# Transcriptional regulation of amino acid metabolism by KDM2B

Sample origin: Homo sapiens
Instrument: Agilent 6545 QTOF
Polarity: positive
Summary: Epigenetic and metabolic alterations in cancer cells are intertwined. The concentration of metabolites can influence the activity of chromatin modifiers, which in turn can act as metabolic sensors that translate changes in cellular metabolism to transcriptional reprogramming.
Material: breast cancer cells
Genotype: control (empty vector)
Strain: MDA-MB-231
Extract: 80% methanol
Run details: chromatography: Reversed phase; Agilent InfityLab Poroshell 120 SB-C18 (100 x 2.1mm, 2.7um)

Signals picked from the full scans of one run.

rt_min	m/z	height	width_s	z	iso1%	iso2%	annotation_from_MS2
11.89	275.232	4.5e6	4	1	14	-
11.99	295.165	2.0e6	5	1	15	-
12.00	482.235	2.3e6	4	1	28	4
12.05	163.111	1.7e7	5	1	13	-
12.07	246.242	2.1e6	5	1	15	-
12.11	227.211	3.8e6	6	1	14	-	C13H27N2O+
12.22	216.195	4.3e6	4	1	13	-	C12H26NO2+
12.24	227.212	6.1e6	4	1	13	-
12.24	191.164	1.6e6	5	-	-	-
12.25	241.227	4.0e6	4	1	15	-	C14H29N2O+
12.30	223.096	5.3e6	4	1	13	-
12.30	177.055	4.3e6	4	1	11	-
12.30	268.154	2.1e6	4	1	15	-
12.32	251.127	1.6e6	4	1	15	-
12.46	240.159	1.9e6	4	-	-	-
12.52	232.190	2.2e6	5	1	11	-	C12H26NO3+
12.55	270.169	2.2e6	5	1	14	-
12.55	235.132	2.0e6	7	-	-	-
12.58	241.227	1.5e7	6	1	15	1
12.59	307.096	2.1e6	5	1	22	-	C19H15O4+
12.66	296.186	2.1e6	5	1	17	-
12.67	268.154	6.5e6	5	1	15	-
12.72	837.530	1.8e7	4	1	47	13
12.73	419.269	1.1e7	4	2	48	-
12.74	197.165	1.6e6	6	1	12	-	C11H21N2O+
12.75	272.185	2.0e6	4	1	15	-
12.75	255.159	1.8e6	5	1	14	-
12.80	158.154	6.3e7	5	1	10	-
12.80	203.211	2.1e6	5	1	14	-	C11H27N2O+
12.85	179.106	3.8e6	5	-	-	-
12.88	244.191	1.4e8	5	1	15	1
12.88	226.180	5.7e7	5	1	15	1	C13H24NO2+
12.88	289.248	3.2e7	5	1	16	1
12.88	258.206	7.3e6	5	1	14	-
12.88	266.172	3.6e6	5	1	15	-	C13H25NNaO3+
12.88	198.185	3.1e6	5	-	-	-	C12H24NO+
12.88	487.374	2.4e6	4	1	30	5
12.88	240.196	1.8e6	5	-	-	-	C14H26NO2+
12.88	273.205	1.7e6	5	1	18	-
12.97	412.261	2.0e6	3	2	37	-
13.00	837.531	7.4e7	4	1	45	13
13.01	419.269	1.4e8	5	2	46	-
13.01	441.797	3.2e6	6	2	50	-
13.01	430.259	2.8e6	5	2	42	-
13.05	228.195	1.0e7	6	1	12	-
13.07	273.253	1.7e6	5	1	17	-
13.09	225.148	2.8e6	4	-	-	-
13.09	279.093	1.9e6	4	1	19	-
13.10	241.227	3.8e6	6	1	14	-
13.17	393.285	2.9e8	6	1	23	3
13.17	376.259	1.6e8	5	1	22	3
13.17	421.317	8.6e7	6	1	25	3
13.17	768.539	3.8e7	4	1	48	13
13.17	451.328	1.7e7	7	1	28	5
13.17	408.285	8.5e6	5	1	26	3
13.17	751.509	6.2e6	3	1	51	14
13.17	796.568	4.6e6	5	1	51	15
13.17	398.240	3.2e6	5	1	23	-
13.17	1143.791	1.7e6	3	1	82	33
13.18	449.348	7.0e6	6	1	26	-
13.18	419.301	3.3e6	6	1	22	-
13.18	463.328	2.2e6	6	1	30	-
13.18	477.378	1.6e6	6	1	32	-
13.27	241.227	3.1e6	6	1	15	-
13.45	211.180	2.9e6	6	1	13	-
13.50	88.076	4.4e6	42	1	5	-
13.62	255.242	1.6e6	11	1	17	-
13.65	311.185	1.4e7	4	1	20	2
13.65	356.243	3.2e6	4	1	21	-
13.66	411.271	2.9e6	4	2	48	-
13.72	211.180	4.0e6	7	1	12	-	C12H23N2O+
13.74	258.206	1.6e6	5	1	16	-
13.80	274.273	9.7e6	5	1	18	2
13.81	295.190	4.3e6	4	1	18	-
13.81	191.143	2.0e6	4	1	14	-
13.83	463.294	2.0e6	4	2	58	-
13.87	255.242	2.5e6	5	1	15	-
13.87	528.667	2.4e6	4	3	92	-
13.91	195.101	1.2e7	5	1	12	-
13.91	167.070	1.9e6	5	1	8	-
13.98	241.227	3.6e6	4	1	15	-
14.00	230.247	3.4e6	4	1	15	-
14.01	290.268	2.5e6	4	1	18	-
14.03	294.227	2.7e6	4	1	14	-
14.06	200.237	1.7e6	4	1	13	-	C13H30N+
14.11	332.149	2.0e6	5	1	18	-
14.12	305.221	3.1e6	4	1	19	3
14.14	262.201	2.2e6	4	1	13	-
14.14	273.205	2.0e6	4	-	-	-
14.17	172.169	2.5e6	4	1	10	-
14.19	230.248	1.9e7	5	1	15	1
14.21	258.206	1.2e7	5	1	15	-
14.21	303.263	2.0e6	5	1	17	-
14.23	407.112	1.7e6	4	1	23	4	C23H19O7+
14.25	432.238	1.0e7	4	1	26	4
14.25	460.268	4.6e6	5	1	29	5
14.25	415.211	3.6e6	4	1	25	4
14.26	269.258	2.2e6	20	-	-	-	C16H33N2O+
14.26	283.274	2.2e6	6	1	18	-
14.45	293.174	3.5e6	4	1	19	-	C17H25O4+
14.48	269.258	2.1e6	6	1	20	-
14.51	272.221	2.5e6	5	1	18	-
14.53	291.101	2.2e6	4	1	20	-
14.54	325.201	1.6e6	4	1	18	-
14.61	304.299	7.6e6	4	1	23	2
14.66	228.195	1.3e7	5	1	14	-	C13H26NO2+
14.66	242.211	5.5e6	5	-	-	-
14.66	319.295	2.2e6	5	1	20	-
14.97	343.295	5.7e6	5	1	21	2	C19H39N2O3+
15.01	277.179	1.8e6	5	1	18	-
15.02	327.078	5.6e6	4	1	19	-
15.08	470.274	1.6e6	4	1	26	-
15.10	296.222	5.9e7	5	1	20	2
15.10	107.049	5.5e6	4	1	7	-
15.10	324.252	3.0e6	5	1	19	2
15.12	332.330	2.4e6	5	1	25	-
15.14	242.283	2.0e6	4	-	-	-
15.15	269.258	1.7e6	5	1	18	-
15.16	235.169	1.1e7	5	1	15	-
15.17	298.346	1.9e6	5	1	20	-
15.19	427.117	4.2e7	5	1	30	5
15.27	279.206	1.0e8	5	1	17	1
15.27	219.174	1.1e7	5	1	15	-
15.27	324.263	7.1e6	5	1	18	2
15.27	557.406	2.1e6	3	1	31	-	C32H53N4O4+
15.31	249.184	1.3e7	4	1	17	1
15.31	277.179	7.5e6	5	1	18	-
15.33	258.279	6.1e7	5	1	18	1
15.33	332.330	7.5e6	5	1	23	2
15.52	228.195	4.9e6	24	1	14	-	C13H26NO2+
15.52	425.137	3.8e6	4	1	29	-
15.52	307.201	1.6e6	4	1	20	-
15.58	332.331	1.2e7	4	1	25	3
15.60	279.158	1.8e7	4	1	17	2
15.60	324.216	2.6e6	4	-	-	-
15.61	163.039	1.9e6	5	-	-	-
15.62	181.049	2.3e6	6	1	10	-
15.63	313.143	1.4e7	4	1	20	-	C19H20O4 [M+H]+
15.63	358.201	2.6e6	4	1	21	-
15.63	91.055	1.7e6	4	1	7	-
15.68	310.201	4.6e7	4	1	19	2
15.68	307.201	3.1e7	4	1	20	2
15.68	219.174	2.1e7	4	1	17	1
15.68	338.232	5.9e6	4	1	20	2	C19H32NO4+
15.68	503.148	4.3e6	6	1	35	7
15.68	247.169	3.3e6	5	1	19	-	C16H23O2+
15.68	352.259	2.9e6	4	1	20	3
15.74	279.158	6.9e6	4	1	18	-
15.74	253.226	1.8e6	6	1	15	-
15.76	200.201	6.7e6	4	1	12	-	C12H26NO+
15.85	219.174	5.5e7	5	1	17	1
15.85	291.206	5.3e7	4	1	19	-
15.85	336.263	9.6e6	5	1	21	-
15.85	581.404	2.2e6	4	1	39	8
15.87	236.200	2.1e6	4	1	18	-	C15H26NO+
15.92	284.331	2.7e6	5	-	-	-
15.99	271.226	1.6e7	5	1	17	-	C16H31O3+
15.99	285.242	1.5e7	5	1	18	2	C17H33O3+
15.99	288.253	5.8e6	6	1	18	-	C16H34NO3+
15.99	316.283	3.5e6	5	1	20	-
16.03	293.174	1.8e6	5	1	18	-
16.09	360.361	3.4e6	5	1	28	-
16.10	399.250	2.0e6	4	1	21	-	C18H39O7P [M+H]+
16.13	255.231	3.3e6	7	-	-	-	C16H31O2+
16.16	310.237	8.5e6	5	1	19	-	C18H32NO3+
16.18	319.201	6.5e6	4	1	20	2
16.26	371.325	4.4e6	4	1	21	3	C21H43N2O3+
16.31	360.361	6.2e6	5	1	27	-	C25H46N+
16.32	288.253	3.2e6	4	1	18	-
16.32	271.226	2.6e6	5	1	18	-	C16H31O3+
16.32	285.241	1.8e6	6	-	-	-	C17H33O3+
16.33	304.248	3.8e6	4	1	16	-
16.33	199.169	1.7e6	3	1	11	-
16.50	271.226	4.9e6	4	1	17	-	C16H31O3+
16.50	285.241	2.5e6	6	1	17	-	C17H33O3+
16.50	288.252	1.9e6	4	1	16	-	C16H34NO3+
16.53	281.247	2.6e6	4	1	18	-	C18H33O2+
16.53	284.294	2.2e6	10	-	-	-
16.59	255.231	1.7e6	5	1	15	-
16.62	244.190	3.6e6	10	1	14	-	C13H26NO3+
16.62	431.384	1.9e6	9	1	28	-
16.64	228.195	1.1e7	10	1	13	-	C13H26NO2+
16.67	173.984	4.2e6	319	-	-	-
16.74	271.226	4.5e6	4	1	17	-	C16H31O3+
16.74	285.241	2.2e6	4	1	18	-
16.97	299.258	8.1e6	7	1	20	2	C18H35O3+
16.99	383.399	1.1e7	12	1	25	4
16.99	313.273	6.4e6	6	1	21	-
16.99	219.174	1.9e6	7	1	17	-
16.99	355.368	1.9e6	17	1	26	-
17.00	675.676	6.6e6	9	1	50	12	C44H87N2O2+
17.00	344.315	1.7e6	8	-	-	-	C20H42NO3+
17.01	338.341	1.1e8	13	1	24	3	C22H44NO+
17.01	316.283	3.5e6	8	1	22	-
17.01	283.263	2.3e6	12	1	21	-
17.01	360.323	1.9e6	10	1	22	-	C22H43NNaO+
17.02	271.226	2.6e6	4	-	-	-	C16H31O3+
17.08	251.046	9.4e6	4	1	13	-
17.08	363.171	5.5e6	4	1	22	2
17.08	408.228	2.8e6	3	1	22	5
17.10	376.342	7.2e6	7	1	22	3
17.10	359.314	4.4e6	7	-	-	-	MG 18:0, C21H42O4 [M+H]+
17.11	310.310	1.1e7	7	1	22	2
17.21	379.237	4.9e6	3	1	26	-
17.30	316.283	2.0e6	4	1	21	-
17.38	436.340	2.1e6	6	1	29	-	C26H46NO4+
17.39	391.283	1.3e7	6	1	27	4
17.42	242.247	1.6e6	3	1	18	-	C15H32NO+
17.43	175.985	1.8e6	272	-	-	-
17.45	299.257	2.7e6	5	1	21	-	C18H35O3+
17.49	283.263	1.8e6	6	-	-	-
17.49	336.326	1.8e6	5	1	26	-
17.53	663.451	7.6e6	24	1	45	11
17.53	708.510	1.8e6	22	1	46	-
17.53	447.346	1.6e6	74	-	-	-
17.54	496.340	2.5e6	5	1	26	4	LPC 16:0, C24H50NO7P [M+H]+
17.54	343.263	1.7e6	4	1	25	-
17.55	680.479	3.7e6	25	1	48	12
17.58	352.320	1.9e6	6	1	23	-
17.64	419.315	2.4e7	47	-	-	-
17.64	464.372	3.3e6	48	-	-	-	C28H50NO4+
17.65	299.257	2.4e6	4	1	21	-
17.68	420.319	6.8e6	45	-	-	-
17.73	570.455	3.8e6	10	1	33	-	C29H64NO9+
17.74	614.483	3.5e6	10	1	31	9
17.75	658.507	2.0e6	9	1	33	8
17.76	537.535	1.5e7	25	-	-	-
17.76	336.325	4.0e6	6	1	24	-
17.77	340.356	3.2e6	10	1	23	-
17.80	482.403	2.0e6	10	1	29	-	C25H56NO7+
17.81	526.431	2.9e6	10	-	-	-	C27H60NO8+
17.82	475.296	2.2e6	12	1	34	67
17.83	538.539	5.3e6	24	-	-	-
17.86	494.319	4.9e6	7	1	31	5
17.87	256.263	1.1e7	4	1	16	-
17.87	456.459	3.8e6	31	-	-	-
17.88	331.248	2.4e6	32	-	-	-
17.89	356.351	1.9e6	6	1	23	-	C22H46NO2+
17.90	104.107	3.7e6	15	-	-	-
17.91	102.128	2.2e7	228	-	-	-	C6H16N+
17.93	228.195	2.2e6	84	1	14	-	C13H26NO2+
17.97	200.164	2.1e6	5	1	12	-	C11H22NO2+
18.04	427.433	1.6e7	66	-	-	-
18.04	565.566	1.1e7	31	-	-	-
18.04	433.330	7.1e6	37	1	28	5
18.04	363.274	4.7e6	53	1	26	-
18.04	559.492	3.7e6	52	1	45	10
18.05	331.283	1.1e7	4	1	20	-
18.05	348.311	1.1e7	4	1	21	3
18.05	313.273	3.0e6	5	1	19	-
18.05	353.266	2.0e6	4	1	19	-
18.10	88.112	7.4e6	233	-	-	-
18.10	411.401	6.7e6	65	1	29	-
18.10	428.436	4.7e6	64	-	-	-
18.10	566.569	4.2e6	31	-	-	-
18.10	585.544	3.2e6	54	1	47	-
18.10	282.278	2.0e6	4	-	-	-
18.10	671.564	1.8e6	42	-	-	-
18.13	496.421	1.9e6	13	1	25	5
18.15	331.248	2.5e6	15	-	-	-
18.15	540.446	2.4e6	7	1	32	6
18.15	584.473	1.8e6	6	-	-	-
18.15	593.596	1.7e6	38	-	-	-
18.22	87.081	6.1e6	81	-	-	-
18.22	366.372	3.0e6	10	1	26	3
18.25	101.096	1.6e6	73	-	-	-
18.52	149.012	1.8e7	41	-	-	-
18.52	181.038	3.3e6	36	-	-	-
18.52	166.984	2.0e6	208	-	-	-
18.53	105.072	1.9e6	257	-	-	-
18.57	116.986	7.5e6	42	-	-	-
18.83	163.987	1.8e6	35	-	-	-
19.10	164.984	1.8e7	83	-	-	-
19.11	151.005	6.4e6	67	-	-	-
19.11	132.958	4.3e6	99	-	-	-
19.17	118.979	6.0e6	78	-	-	-
19.56	196.002	8.7e6	76	-	-	-
19.56	136.989	2.3e6	88	-	-	-
19.63	173.028	4.9e6	65	-	-	-
23.08	175.090	3.5e6	23	1	8	5
